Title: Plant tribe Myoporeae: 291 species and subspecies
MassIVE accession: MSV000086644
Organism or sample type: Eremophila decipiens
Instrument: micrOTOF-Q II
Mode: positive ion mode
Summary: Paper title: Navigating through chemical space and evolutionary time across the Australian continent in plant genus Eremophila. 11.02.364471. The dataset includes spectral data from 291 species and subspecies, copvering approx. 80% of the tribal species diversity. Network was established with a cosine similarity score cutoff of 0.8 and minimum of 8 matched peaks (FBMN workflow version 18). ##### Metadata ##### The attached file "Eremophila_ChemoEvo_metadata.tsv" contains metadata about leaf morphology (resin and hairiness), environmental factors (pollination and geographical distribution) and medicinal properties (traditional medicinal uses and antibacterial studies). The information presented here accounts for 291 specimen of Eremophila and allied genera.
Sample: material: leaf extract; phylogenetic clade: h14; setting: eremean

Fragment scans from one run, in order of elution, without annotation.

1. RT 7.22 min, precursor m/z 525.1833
mass/charge, abundance
295.114, 6
256.082, 6
191.061, 6
179.071, 7
178.054, 9
177.055, 100
169.085, 34
165.059, 8
151.075, 50
146.056, 7
145.046, 12
143.117, 6
129.096, 7
129.061, 5
127.042, 8
125.058, 17
124.082, 8
123.080, 24
121.103, 7
109.065, 6
95.086, 6
79.055, 9

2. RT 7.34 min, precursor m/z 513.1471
mass/charge, abundance
367.103, 6
329.236, 5
273.074, 6
188.051, 5
165.039, 6
164.042, 20
163.039, 100
151.045, 6
150.090, 6
129.055, 11
127.038, 9
87.043, 7
85.026, 36
72.051, 6
71.047, 15

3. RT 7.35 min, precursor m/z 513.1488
mass/charge, abundance
349.128, 4
349.086, 6
291.085, 4
273.068, 6
235.102, 3
164.051, 8
163.038, 100
155.125, 3
129.052, 6
127.034, 4
85.027, 22
71.048, 11

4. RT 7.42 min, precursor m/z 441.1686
mass/charge, abundance
294.103, 8
293.097, 13
275.095, 4
233.088, 4
150.056, 4
149.062, 11
132.055, 11
131.137, 4
131.050, 100
127.039, 7
103.052, 7
99.042, 4

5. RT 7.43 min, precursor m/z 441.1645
mass/charge, abundance
293.100, 15
275.089, 9
149.060, 15
132.052, 8
131.049, 100
113.057, 4

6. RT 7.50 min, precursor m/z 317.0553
mass/charge, abundance
303.044, 26
302.123, 30
302.040, 100

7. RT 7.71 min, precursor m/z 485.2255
mass/charge, abundance
339.108, 6
250.111, 6
231.053, 5
220.180, 10
219.176, 100
201.166, 8
191.178, 6
177.169, 9
177.056, 29
159.109, 6
147.062, 5
145.049, 6
135.118, 10
129.056, 7
123.119, 5
109.103, 11
85.028, 15
71.050, 7

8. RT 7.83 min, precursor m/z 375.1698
mass/charge, abundance
343.157, 6
315.231, 6
315.153, 11
288.128, 5
287.124, 18
261.124, 6
236.104, 7
235.095, 10
233.092, 5
222.094, 9
221.079, 100

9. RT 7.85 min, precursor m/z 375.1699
mass/charge, abundance
343.153, 9
315.163, 11
287.126, 13
261.108, 7
247.110, 4
223.087, 4
222.085, 18
221.082, 100

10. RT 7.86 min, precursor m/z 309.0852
mass/charge, abundance
173.105, 7
164.041, 16
163.040, 100
147.047, 11
146.035, 5
145.025, 13
93.066, 6
83.047, 14

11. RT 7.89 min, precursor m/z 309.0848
mass/charge, abundance
177.046, 4
165.050, 6
164.043, 9
163.039, 100
147.050, 11
145.025, 12
135.040, 5
117.032, 7
111.048, 8
83.047, 12

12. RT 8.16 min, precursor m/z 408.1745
mass/charge, abundance
205.077, 8
187.121, 6
187.060, 14
170.090, 9
169.086, 11
156.075, 7
155.068, 100
154.997, 5
145.069, 10
145.048, 8
127.037, 12
109.063, 7
109.029, 7
108.042, 6
99.045, 7
85.032, 5
81.070, 5
81.030, 6

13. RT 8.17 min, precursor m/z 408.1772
mass/charge, abundance
205.067, 6
187.060, 19
173.085, 4
169.090, 5
156.075, 7
155.070, 100
146.046, 3
127.040, 17
126.053, 3
109.034, 5
108.046, 4
97.026, 3
85.033, 5
82.073, 3

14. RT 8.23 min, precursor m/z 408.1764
mass/charge, abundance
205.070, 5
188.065, 4
187.065, 15
173.080, 8
169.082, 13
156.079, 11
155.070, 100
145.049, 7
127.039, 22
126.055, 6
109.063, 3
109.030, 14
108.047, 4
99.041, 4
97.032, 4
85.030, 7
81.033, 7
69.028, 3

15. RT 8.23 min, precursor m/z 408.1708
mass/charge, abundance
187.058, 16
173.079, 3
169.077, 7
168.065, 3
156.071, 8
155.072, 100
127.039, 10
109.070, 4
109.029, 13
108.045, 4
99.044, 4
97.028, 4
85.027, 10
81.034, 5

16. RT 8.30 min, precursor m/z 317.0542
mass/charge, abundance
303.049, 13
302.044, 100
203.087, 5
203.027, 4

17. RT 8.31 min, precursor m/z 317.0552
mass/charge, abundance
303.048, 23
302.041, 100
239.035, 3
119.066, 3
109.062, 4
86.097, 4

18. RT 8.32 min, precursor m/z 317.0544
mass/charge, abundance
304.055, 4
303.042, 23
302.041, 100
274.030, 3
168.007, 4

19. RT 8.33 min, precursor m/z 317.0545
mass/charge, abundance
303.043, 19
302.041, 100
288.064, 3

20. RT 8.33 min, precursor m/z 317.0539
mass/charge, abundance
304.039, 4
303.046, 18
302.149, 4
302.041, 100
168.004, 4

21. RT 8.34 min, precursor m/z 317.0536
mass/charge, abundance
303.041, 16
302.040, 100

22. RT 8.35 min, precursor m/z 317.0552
mass/charge, abundance
304.050, 4
303.046, 19
302.172, 4
302.039, 100
168.009, 5

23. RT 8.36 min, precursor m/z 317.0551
mass/charge, abundance
304.048, 3
303.089, 9
303.041, 19
302.042, 100
168.010, 4

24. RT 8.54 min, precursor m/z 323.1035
mass/charge, abundance
178.061, 21
177.055, 100
163.038, 10
146.031, 6
145.030, 28
137.063, 8
118.032, 4
117.087, 4
117.030, 7
109.027, 4
83.047, 4

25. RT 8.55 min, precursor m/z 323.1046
mass/charge, abundance
231.068, 4
178.062, 12
177.054, 100
163.033, 6
145.028, 25
137.062, 5
131.109, 4
117.035, 8
97.031, 3

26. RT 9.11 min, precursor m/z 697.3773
mass/charge, abundance
349.201, 3
333.202, 4
332.194, 24
331.190, 100
314.183, 5
313.176, 35
299.196, 3
276.134, 5
275.128, 17
261.109, 5
257.117, 9
235.093, 4
217.085, 5
203.073, 12
189.052, 4
109.100, 5

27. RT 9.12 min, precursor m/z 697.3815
mass/charge, abundance
332.194, 19
331.188, 100
314.183, 6
313.178, 36
285.146, 4
276.127, 6
275.126, 34
269.199, 3
263.137, 3
258.111, 4
257.117, 16
217.089, 6
215.075, 4
203.069, 10
189.052, 8

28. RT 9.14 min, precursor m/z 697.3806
mass/charge, abundance
661.472, 4
332.192, 29
331.190, 100
314.180, 8
313.181, 27
311.168, 5
285.210, 4
276.127, 7
275.131, 25
269.195, 6
257.122, 18
243.096, 4
239.098, 4
217.088, 4
215.064, 4
203.070, 11
201.058, 4
191.071, 7
189.060, 6
123.117, 4
109.100, 4
69.072, 4

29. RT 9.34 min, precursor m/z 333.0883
mass/charge, abundance
313.178, 26
269.153, 10
257.117, 16
253.118, 9
244.109, 9
243.097, 26
229.089, 11
215.067, 13
203.070, 29
202.058, 18
201.056, 100
197.045, 11
183.081, 10
183.030, 36
177.051, 19
174.059, 10
173.058, 47
168.005, 11
159.080, 33
132.088, 19
130.079, 12
129.073, 26

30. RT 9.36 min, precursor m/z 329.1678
mass/charge, abundance
313.180, 90
311.161, 17
295.168, 13
257.114, 43
243.102, 100
239.110, 21
231.101, 11
229.087, 14
215.070, 16
213.125, 11
211.106, 11
203.071, 13
201.052, 89
189.059, 11
185.061, 13
183.105, 10
173.062, 27
159.079, 38
157.100, 10
131.088, 12
129.071, 28
69.071, 16

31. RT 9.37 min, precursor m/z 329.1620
mass/charge, abundance
314.176, 12
313.179, 75
311.159, 10
295.172, 9
257.117, 36
255.109, 9
244.109, 10
243.100, 100
229.082, 12
225.093, 11
215.070, 14
213.134, 9
203.073, 14
201.057, 32
189.050, 11
185.097, 17
173.058, 15
171.076, 12
157.101, 8
131.091, 10
129.072, 9
109.100, 11

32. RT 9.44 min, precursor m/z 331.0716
mass/charge, abundance
316.067, 42
315.045, 54
314.183, 17
313.180, 65
312.168, 15
311.159, 18
270.049, 44
257.117, 60
256.107, 20
255.098, 19
243.099, 100
231.061, 14
229.123, 20
227.116, 17
203.070, 24
199.110, 24
189.056, 26
185.062, 15
159.081, 21
145.066, 19
109.101, 25
95.088, 28

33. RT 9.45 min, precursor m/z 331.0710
mass/charge, abundance
316.057, 90
315.051, 100
313.178, 49
312.178, 23
311.169, 41
270.054, 37
257.120, 43
256.108, 17
255.101, 41
243.101, 60
242.054, 16
239.107, 21
229.089, 24
205.083, 16
203.070, 34
201.057, 21
199.117, 24
189.069, 34
159.081, 24
145.066, 16
95.085, 25
81.070, 24

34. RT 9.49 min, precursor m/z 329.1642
mass/charge, abundance
316.054, 65
315.048, 100
312.165, 21
311.164, 97
287.062, 24
283.164, 18
270.052, 47
269.108, 21
256.109, 21
255.101, 77
243.105, 15
231.065, 23
229.085, 31
227.106, 21
227.072, 27
217.091, 17
215.070, 34
203.072, 31
189.055, 64
109.104, 38
95.085, 39
81.071, 43

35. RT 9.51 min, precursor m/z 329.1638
mass/charge, abundance
316.053, 30
315.050, 100
313.190, 14
312.165, 18
311.161, 81
270.051, 26
269.126, 12
256.105, 15
255.098, 68
241.086, 23
229.088, 22
227.107, 16
227.071, 18
213.057, 15
207.064, 13
203.068, 43
201.051, 22
189.054, 26
158.064, 12
123.118, 12
109.102, 18
81.068, 45

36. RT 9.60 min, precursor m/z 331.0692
mass/charge, abundance
316.057, 79
315.057, 14
313.173, 19
311.165, 9
299.051, 13
298.047, 100
270.054, 28
257.121, 13
243.099, 20
239.108, 12
229.088, 16
215.074, 8
203.083, 12
201.055, 13
199.113, 9
189.051, 12
185.105, 10
171.088, 9
159.080, 19
145.065, 12
136.017, 8
133.064, 9

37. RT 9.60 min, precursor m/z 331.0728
mass/charge, abundance
318.061, 6
317.055, 12
316.058, 61
315.049, 8
313.174, 11
299.050, 15
298.045, 100
271.050, 11
270.053, 31
257.112, 10
243.096, 13
239.107, 6
231.098, 6
213.127, 15
199.113, 12
189.050, 8
185.088, 8
171.116, 6
171.081, 6
159.081, 7
147.081, 8
145.063, 8

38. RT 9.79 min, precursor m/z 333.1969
mass/charge, abundance
331.081, 41
318.064, 16
317.757, 3
317.061, 100
316.058, 100
302.038, 4
301.031, 4
299.060, 4
298.056, 4
289.062, 4
270.055, 5
187.112, 3
178.097, 4
177.086, 4
168.005, 6

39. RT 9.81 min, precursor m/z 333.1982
mass/charge, abundance
331.188, 6
331.086, 73
319.056, 6
318.057, 19
317.062, 100
316.059, 95
301.025, 6
300.047, 6
299.044, 11
298.044, 11
273.087, 5
270.052, 5
257.159, 7
205.081, 6
189.085, 9
187.074, 5
177.095, 10
173.092, 7
168.002, 5
161.095, 5
160.086, 7
134.069, 5

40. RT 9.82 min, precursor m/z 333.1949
mass/charge, abundance
331.082, 67
319.070, 4
318.061, 17
317.172, 5
317.060, 81
316.057, 100
315.184, 5
301.041, 6
299.053, 8
298.050, 16
285.073, 4
274.048, 4
271.063, 5
241.122, 4
229.119, 5
203.068, 4
189.087, 11
177.089, 11
168.001, 6
161.097, 8
160.093, 4
159.082, 10

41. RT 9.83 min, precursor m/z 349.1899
mass/charge, abundance
331.187, 16
315.195, 16
313.180, 16
257.116, 17
245.134, 13
231.101, 30
229.090, 12
221.081, 48
217.091, 13
215.067, 12
208.064, 13
207.068, 67
205.087, 60
204.077, 15
203.069, 97
201.052, 21
191.071, 17
189.056, 100
187.040, 17
161.097, 17
159.079, 16
69.070, 25

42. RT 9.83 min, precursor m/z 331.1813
mass/charge, abundance
317.062, 17
316.058, 100
298.048, 16
270.051, 6
168.005, 3
159.081, 4

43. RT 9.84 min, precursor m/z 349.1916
mass/charge, abundance
331.189, 12
313.182, 16
257.117, 9
247.097, 7
243.106, 8
235.101, 7
231.100, 11
229.089, 20
221.079, 35
219.063, 6
217.089, 13
208.071, 8
207.066, 64
205.085, 23
204.071, 11
203.070, 77
201.056, 13
191.070, 9
190.058, 15
189.054, 100
187.041, 11
69.069, 20

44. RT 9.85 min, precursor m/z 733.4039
mass/charge, abundance
351.213, 4
350.206, 31
349.202, 100
347.188, 3
332.200, 7
331.189, 39
271.134, 4
221.079, 3
208.070, 10
207.066, 82
203.070, 3

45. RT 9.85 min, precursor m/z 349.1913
mass/charge, abundance
331.186, 13
313.177, 17
257.116, 11
247.096, 8
235.102, 7
231.134, 9
231.102, 8
229.087, 15
221.080, 38
219.071, 8
217.087, 11
215.074, 8
208.069, 9
207.066, 81
205.083, 14
204.073, 9
203.071, 77
201.054, 22
190.059, 13
189.056, 100
187.040, 11
69.070, 23

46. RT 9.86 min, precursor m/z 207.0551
mass/charge, abundance
190.059, 18
189.057, 100
162.062, 10
161.061, 63
149.186, 5
143.050, 16
134.066, 6
133.113, 5
133.065, 60
121.063, 6
119.042, 5
118.044, 5
115.055, 23
106.077, 5
105.069, 81
103.056, 5
93.073, 11
80.056, 9
79.052, 20
77.040, 8

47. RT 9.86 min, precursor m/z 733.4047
mass/charge, abundance
351.206, 5
350.205, 21
349.202, 100
332.192, 7
331.190, 37
221.081, 4
208.068, 11
207.066, 77

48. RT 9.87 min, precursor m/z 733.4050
mass/charge, abundance
351.210, 4
350.205, 23
349.202, 100
332.192, 7
331.191, 36
221.078, 4
208.070, 9
207.065, 82

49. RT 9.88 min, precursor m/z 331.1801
mass/charge, abundance
318.064, 3
317.062, 13
316.058, 100
301.033, 4
298.049, 14
285.187, 3
270.050, 7
257.113, 4
229.084, 7
227.104, 4
207.069, 6
203.070, 15
201.058, 6
191.069, 5
189.086, 5
189.056, 11
187.067, 4
187.038, 4
185.092, 4
159.078, 16
145.064, 6
131.087, 7

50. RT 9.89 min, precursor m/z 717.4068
mass/charge, abundance
352.219, 11
351.215, 53
350.201, 9
349.201, 35
335.208, 3
334.208, 20
333.205, 100
331.193, 11
315.192, 14
207.064, 23
203.070, 4

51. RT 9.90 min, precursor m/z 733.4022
mass/charge, abundance
351.209, 6
350.204, 23
349.199, 100
333.207, 7
332.194, 9
331.193, 31
329.169, 4
208.069, 9
207.066, 64

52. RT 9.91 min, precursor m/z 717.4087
mass/charge, abundance
352.224, 8
351.216, 56
350.208, 10
349.198, 37
334.212, 26
333.205, 100
331.187, 12
316.192, 4
315.195, 8
221.078, 4
207.065, 24
203.072, 6
189.053, 3

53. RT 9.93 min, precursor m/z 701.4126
mass/charge, abundance
352.218, 11
351.217, 51
334.210, 21
333.206, 100
315.197, 10
203.071, 5

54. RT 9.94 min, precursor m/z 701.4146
mass/charge, abundance
352.222, 10
351.217, 52
334.207, 21
333.207, 100
315.195, 10
203.069, 6

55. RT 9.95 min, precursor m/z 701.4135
mass/charge, abundance
352.220, 11
351.216, 47
334.210, 17
333.206, 100
315.195, 11
245.120, 3
203.070, 6

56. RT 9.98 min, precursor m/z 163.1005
mass/charge, abundance
135.081, 4
108.051, 10
107.049, 100
79.054, 16
77.037, 12

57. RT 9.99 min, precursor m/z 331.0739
mass/charge, abundance
317.063, 14
316.057, 100
315.050, 59
298.045, 8
287.055, 7
270.053, 18
245.122, 7
227.104, 7
217.082, 6
203.068, 30
201.126, 9
189.055, 10
185.059, 14
177.055, 7
173.099, 7
159.080, 63
151.042, 6
145.064, 25
144.057, 8
141.069, 6
131.087, 19
69.071, 7

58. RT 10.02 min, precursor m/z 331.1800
mass/charge, abundance
317.060, 18
316.057, 100
315.049, 51
270.049, 26
257.118, 13
243.099, 12
239.107, 10
229.084, 12
215.072, 22
203.072, 24
201.054, 31
191.071, 11
189.055, 27
177.056, 10
171.080, 12
159.080, 51
145.064, 42
131.084, 11
123.117, 20
109.099, 12
81.069, 12
69.069, 19

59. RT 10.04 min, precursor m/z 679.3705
mass/charge, abundance
496.854, 4
332.197, 17
331.303, 6
331.191, 100
331.085, 8
315.194, 14
314.187, 17
313.181, 89
297.188, 14
271.135, 5
259.135, 5
257.158, 5
257.108, 6
243.104, 4
217.081, 7
215.089, 5
203.068, 22
201.094, 5
189.056, 7
187.072, 5
123.118, 10
109.100, 5

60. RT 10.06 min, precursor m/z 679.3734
mass/charge, abundance
332.196, 27
331.191, 100
329.168, 5
315.198, 5
314.182, 18
313.179, 84
301.185, 4
297.193, 5
285.138, 4
269.198, 4
259.145, 5
257.148, 4
221.075, 4
217.093, 4
215.070, 8
203.075, 9
201.087, 4
201.055, 7
191.071, 4
189.058, 9
123.115, 6
109.099, 4

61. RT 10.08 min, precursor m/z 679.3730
mass/charge, abundance
333.201, 5
332.199, 17
332.090, 5
331.296, 8
331.193, 100
329.188, 5
315.230, 5
314.184, 17
313.180, 66
297.203, 4
285.156, 6
271.126, 5
257.117, 8
249.113, 4
248.868, 5
215.070, 4
213.106, 5
203.070, 12
191.072, 6
189.059, 9
137.145, 4
123.117, 17

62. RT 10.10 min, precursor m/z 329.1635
mass/charge, abundance
316.056, 78
315.045, 22
313.183, 22
257.113, 28
231.095, 19
229.086, 30
215.071, 45
213.126, 20
203.070, 49
201.056, 49
199.111, 28
191.073, 21
189.055, 60
185.098, 20
177.055, 34
173.096, 23
171.079, 46
159.081, 67
145.064, 100
123.115, 64
109.100, 24
69.069, 36

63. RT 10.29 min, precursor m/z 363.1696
mass/charge, abundance
346.170, 9
345.168, 33
328.161, 11
327.158, 17
299.161, 9
247.096, 14
245.086, 9
229.085, 18
221.072, 13
219.062, 29
217.045, 8
207.067, 12
205.049, 24
191.071, 72
189.056, 17
110.103, 9
109.101, 100
97.099, 36
95.086, 9
81.069, 12
69.068, 8
67.054, 10
